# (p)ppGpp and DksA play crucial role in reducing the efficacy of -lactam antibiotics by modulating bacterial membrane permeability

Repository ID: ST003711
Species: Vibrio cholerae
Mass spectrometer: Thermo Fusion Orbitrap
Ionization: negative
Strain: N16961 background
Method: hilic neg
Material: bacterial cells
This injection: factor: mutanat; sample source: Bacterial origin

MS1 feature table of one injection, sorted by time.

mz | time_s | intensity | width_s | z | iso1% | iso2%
144.9732 | 345 | 2.8e4 | 94 | - | - | -
368.9665 | 345 | 1.5e4 | 9 | - | - | -
331.0107 | 345 | 1.5e4 | 9 | - | - | -
254.9680 | 345 | 1.2e4 | 19 | - | - | -
246.8143 | 345 | 8.6e3 | 14 | - | - | -
240.7982 | 345 | 8.3e3 | 23 | - | - | -
388.6638 | 345 | 8.2e3 | 19 | - | - | -
314.9803 | 345 | 8.1e3 | 23 | - | - | -
254.8848 | 345 | 8.0e3 | 16 | - | - | -
312.7337 | 345 | 7.7e3 | 19 | - | - | -
360.8227 | 345 | 6.4e3 | 16 | - | - | -
310.9942 | 345 | 5.9e3 | 16 | - | - | -
241.1811 | 345 | 5.9e3 | 28 | - | - | -
436.7523 | 345 | 5.9e3 | 9 | - | - | -
346.8461 | 345 | 5.8e3 | 11 | - | - | -
396.7342 | 345 | 5.7e3 | 11 | - | - | -
316.7283 | 345 | 5.7e3 | 26 | - | - | -
162.9398 | 345 | 5.3e3 | 14 | - | - | -
362.8199 | 345 | 5.0e3 | 14 | - | - | -
322.8015 | 345 | 4.8e3 | 26 | - | - | -
143.0210 | 345 | 4.6e3 | 21 | - | - | -
116.9723 | 347 | 4.7e4 | 26 | - | - | -
134.9432 | 347 | 3.1e4 | 28 | - | - | -
223.0015 | 347 | 2.2e4 | 9 | - | - | -
378.2280 | 347 | 1.6e4 | 23 | - | - | -
165.0406 | 347 | 1.5e4 | 35 | - | - | -
296.9341 | 347 | 1.5e4 | 7 | - | - | -
131.0712 | 347 | 1.1e4 | 51 | - | - | -
344.7913 | 347 | 1.1e4 | 14 | - | - | -
169.8767 | 347 | 8.9e3 | 9 | - | - | -
275.0541 | 347 | 8.3e3 | 11 | - | - | -
540.0543 | 347 | 7.8e3 | 19 | - | - | -
322.7442 | 347 | 7.7e3 | 25 | - | - | -
173.0819 | 347 | 7.3e3 | 58 | - | - | -
220.9960 | 347 | 6.3e3 | 39 | - | - | -
270.9161 | 347 | 6.1e3 | 14 | - | - | -
280.8876 | 347 | 5.6e3 | 16 | - | - | -
336.7783 | 347 | 5.4e3 | 26 | - | - | -
420.7785 | 347 | 5.3e3 | 14 | - | - | -
494.6540 | 347 | 5.2e3 | 16 | - | - | -
370.8334 | 347 | 5.2e3 | 12 | - | - | -
453.6001 | 347 | 4.9e3 | 11 | - | - | -
261.0552 | 349 | 4.3e4 | 9 | - | - | -
118.9693 | 349 | 1.7e4 | 25 | - | - | -
143.9784 | 349 | 1.4e4 | 51 | - | - | -
236.9714 | 349 | 1.4e4 | 46 | - | - | -
270.8588 | 349 | 1.0e4 | 16 | - | - | -
346.1622 | 349 | 9.9e3 | 19 | - | - | -
143.9155 | 349 | 9.3e3 | 44 | - | - | -
286.8899 | 349 | 8.9e3 | 21 | - | - | -
125.0355 | 349 | 8.1e3 | 193 | - | - | -
134.9255 | 349 | 8.1e3 | 16 | - | - | -
368.8358 | 349 | 8.0e3 | 16 | - | - | -
238.9941 | 349 | 7.3e3 | 30 | - | - | -
328.9007 | 349 | 6.8e3 | 23 | - | - | -
262.8456 | 349 | 6.7e3 | 28 | - | - | -
372.6897 | 349 | 6.4e3 | 48 | - | - | -
352.8619 | 349 | 5.7e3 | 14 | - | - | -
118.0409 | 349 | 5.6e3 | 32 | - | - | -
215.0099 | 349 | 5.5e3 | 21 | - | - | -
271.2281 | 349 | 5.4e3 | 19 | - | - | -
368.8933 | 349 | 5.2e3 | 12 | - | - | -
159.9922 | 349 | 5.1e3 | 35 | - | - | -
158.9699 | 349 | 5.1e3 | 7 | - | - | -
230.8403 | 349 | 4.6e3 | 18 | - | - | -
784.1506 | 351 | 5.4e4 | 9 | 1 | 29 | -
354.9940 | 351 | 1.7e4 | 18 | - | - | -
174.9924 | 351 | 1.6e4 | 28 | - | - | -
192.0877 | 351 | 1.2e4 | 18 | - | - | -
590.0798 | 351 | 1.0e4 | 12 | - | - | -
417.5716 | 351 | 9.6e3 | 12 | - | - | -
294.9032 | 351 | 8.7e3 | 14 | - | - | -
155.0462 | 351 | 6.5e3 | 28 | - | - | -
159.0661 | 351 | 5.8e3 | 9 | - | - | -
270.2158 | 351 | 4.9e3 | 21 | - | - | -
439.5847 | 352 | 1.7e4 | 11 | - | - | -
251.0774 | 352 | 1.5e4 | 7 | - | - | -
405.5445 | 352 | 1.1e4 | 9 | - | - | -
123.0279 | 352 | 7.8e3 | 74 | - | - | -
161.0455 | 354 | 4.6e4 | 9 | - | - | -
221.9755 | 354 | 3.6e4 | 14 | - | - | -
259.9317 | 354 | 3.3e4 | 5 | - | - | -
241.9605 | 354 | 2.6e4 | 12 | - | - | -
267.9633 | 354 | 2.2e4 | 12 | - | - | -
203.0561 | 354 | 1.8e4 | 9 | - | - | -
404.5532 | 354 | 7.3e3 | 9 | - | - | -
159.0774 | 356 | 5.6e4 | 9 | - | - | -
404.0576 | 356 | 5.6e4 | 11 | - | - | -
168.0277 | 356 | 5.4e4 | 18 | - | - | -
205.0830 | 356 | 5.0e4 | 9 | - | - | -
156.0302 | 356 | 4.9e4 | 9 | - | - | -
130.0509 | 356 | 4.4e4 | 7 | - | - | -
739.0299 | 356 | 3.8e4 | 5 | - | - | -
146.0234 | 356 | 3.7e4 | 11 | - | - | -
404.9877 | 356 | 3.3e4 | 7 | - | - | -
500.0904 | 356 | 3.3e4 | 11 | - | - | -
808.1193 | 356 | 3.2e4 | 11 | - | - | -
114.0195 | 356 | 3.0e4 | 9 | - | - | -
204.0045 | 356 | 2.9e4 | 16 | - | - | -
85.0293 | 356 | 2.7e4 | 11 | - | - | -
576.0025 | 356 | 2.6e4 | 9 | - | - | -
425.5690 | 356 | 2.6e4 | 11 | - | - | -
266.0050 | 356 | 2.4e4 | 19 | - | - | -
723.0563 | 356 | 2.2e4 | 5 | - | - | -
701.0742 | 356 | 2.2e4 | 11 | - | - | -
103.0399 | 356 | 2.2e4 | 9 | - | - | -
591.9764 | 356 | 2.1e4 | 11 | - | - | -
337.0632 | 356 | 2.0e4 | 5 | - | - | -
230.0074 | 356 | 1.9e4 | 14 | - | - | -
146.0277 | 356 | 1.9e4 | 5 | - | - | -
332.1466 | 356 | 1.5e4 | 12 | - | - | -
177.0404 | 356 | 1.4e4 | 7 | - | - | -
189.0880 | 356 | 1.2e4 | 9 | - | - | -
406.9848 | 356 | 1.2e4 | 11 | - | - | -
230.0671 | 356 | 1.2e4 | 19 | - | - | -
214.0334 | 356 | 7.1e3 | 12 | - | - | -
374.0873 | 356 | 6.1e3 | 9 | - | - | -
781.0302 | 358 | 5.0e4 | 7 | 1 | 20 | -
134.8646 | 358 | 4.1e4 | 19 | - | - | -
373.1002 | 358 | 3.7e4 | 11 | - | - | -
228.0489 | 358 | 3.7e4 | 7 | 1 | 21 | -
123.9020 | 358 | 2.9e4 | 18 | - | - | -
183.9707 | 358 | 2.7e4 | 16 | - | - | -
245.9713 | 358 | 2.5e4 | 16 | - | - | -
244.0141 | 358 | 2.0e4 | 14 | - | - | -
229.0354 | 358 | 2.0e4 | 9 | - | - | -
308.9922 | 358 | 1.8e4 | 7 | - | - | -
829.0399 | 358 | 1.8e4 | 9 | - | - | -
247.0461 | 358 | 1.8e4 | 9 | - | - | -
136.8631 | 358 | 1.7e4 | 16 | - | - | -
218.0671 | 358 | 1.6e4 | 18 | - | - | -
195.0510 | 358 | 1.6e4 | 11 | - | - | -
288.1203 | 358 | 1.5e4 | 12 | - | - | -
278.0883 | 358 | 1.5e4 | 9 | - | - | -
189.0404 | 358 | 1.4e4 | 11 | - | - | -
580.0469 | 358 | 1.4e4 | 9 | - | - | -
766.1084 | 358 | 1.3e4 | 9 | - | - | -
133.0300 | 358 | 1.2e4 | 11 | - | - | -
138.9704 | 358 | 1.2e4 | 7 | - | - | -
125.9001 | 358 | 1.2e4 | 19 | - | - | -
248.0777 | 358 | 1.1e4 | 12 | - | - | -
302.0495 | 358 | 1.0e4 | 7 | - | - | -
161.0567 | 358 | 9.3e3 | 7 | - | - | -
261.9869 | 358 | 9.3e3 | 14 | - | - | -
132.9981 | 358 | 9.0e3 | 12 | - | - | -
269.0668 | 358 | 8.8e3 | 7 | - | - | -
232.0464 | 358 | 7.9e3 | 12 | - | - | -
274.0934 | 358 | 7.8e3 | 7 | - | - | -
246.0211 | 358 | 7.2e3 | 12 | - | - | -
332.0477 | 358 | 7.0e3 | 14 | - | - | -
158.9388 | 358 | 6.0e3 | 12 | - | - | -
355.9794 | 358 | 5.5e3 | 11 | - | - | -
717.2954 | 359 | 5.6e4 | 11 | - | - | -
234.0620 | 359 | 5.6e4 | 9 | - | - | -
302.5337 | 359 | 5.4e4 | 11 | - | - | -
644.0306 | 359 | 4.7e4 | 11 | - | - | -
339.0461 | 359 | 3.8e4 | 9 | 2 | 22 | -
791.0843 | 359 | 3.0e4 | 11 | - | - | -
352.9970 | 359 | 3.0e4 | 9 | - | - | -
316.1516 | 359 | 2.9e4 | 9 | - | - | -
318.0235 | 359 | 2.5e4 | 12 | - | - | -
134.8659 | 359 | 2.4e4 | 18 | - | - | -
181.9859 | 359 | 2.3e4 | 9 | - | - | -
145.0141 | 359 | 2.3e4 | 21 | - | - | -
306.0767 | 359 | 1.9e4 | 14 | - | - | -
557.0805 | 359 | 1.7e4 | 11 | - | - | -
386.0336 | 359 | 1.5e4 | 12 | - | - | -
354.0002 | 359 | 1.5e4 | 12 | - | - | -
163.0248 | 359 | 1.4e4 | 18 | - | - | -
317.0993 | 359 | 1.2e4 | 7 | - | - | -
225.0075 | 359 | 1.0e4 | 7 | - | - | -
716.0743 | 359 | 9.3e3 | 11 | - | - | -
353.0598 | 359 | 9.1e3 | 9 | - | - | -
628.0566 | 359 | 8.1e3 | 7 | - | - | -
359.1574 | 359 | 7.1e3 | 9 | - | - | -
189.0516 | 359 | 6.1e3 | 11 | - | - | -
110.0246 | 359 | 5.3e3 | 32 | - | - | -
281.9694 | 361 | 5.2e4 | 12 | - | - | -
358.1440 | 361 | 4.7e4 | 9 | - | - | -
242.0672 | 361 | 4.2e4 | 9 | - | - | -
356.0156 | 361 | 2.8e4 | 14 | - | - | -
486.0435 | 361 | 2.7e4 | 9 | - | - | -
191.0673 | 361 | 2.3e4 | 7 | - | - | -
72.9929 | 361 | 1.9e4 | 21 | - | - | -
98.9557 | 361 | 1.3e4 | 12 | - | - | -
285.0497 | 361 | 9.8e3 | 12 | - | - | -
415.1838 | 361 | 8.9e3 | 9 | - | - | -
516.0541 | 363 | 3.6e4 | 7 | - | - | -
512.5741 | 363 | 1.9e4 | 7 | - | - | -
514.0384 | 363 | 1.4e4 | 9 | - | - | -
125.0243 | 363 | 1.3e4 | 19 | - | - | -
360.1414 | 363 | 1.3e4 | 11 | - | - | -
321.0494 | 363 | 1.3e4 | 11 | - | - | -
498.0436 | 363 | 1.1e4 | 7 | - | - | -
175.0247 | 363 | 1.0e4 | 16 | - | - | -
546.0648 | 363 | 9.9e3 | 9 | - | - | -
508.0378 | 363 | 9.6e3 | 11 | - | - | -
556.0494 | 363 | 8.6e3 | 11 | - | - | -
255.1100 | 363 | 7.6e3 | 25 | - | - | -
187.0248 | 363 | 6.2e3 | 12 | - | - | -
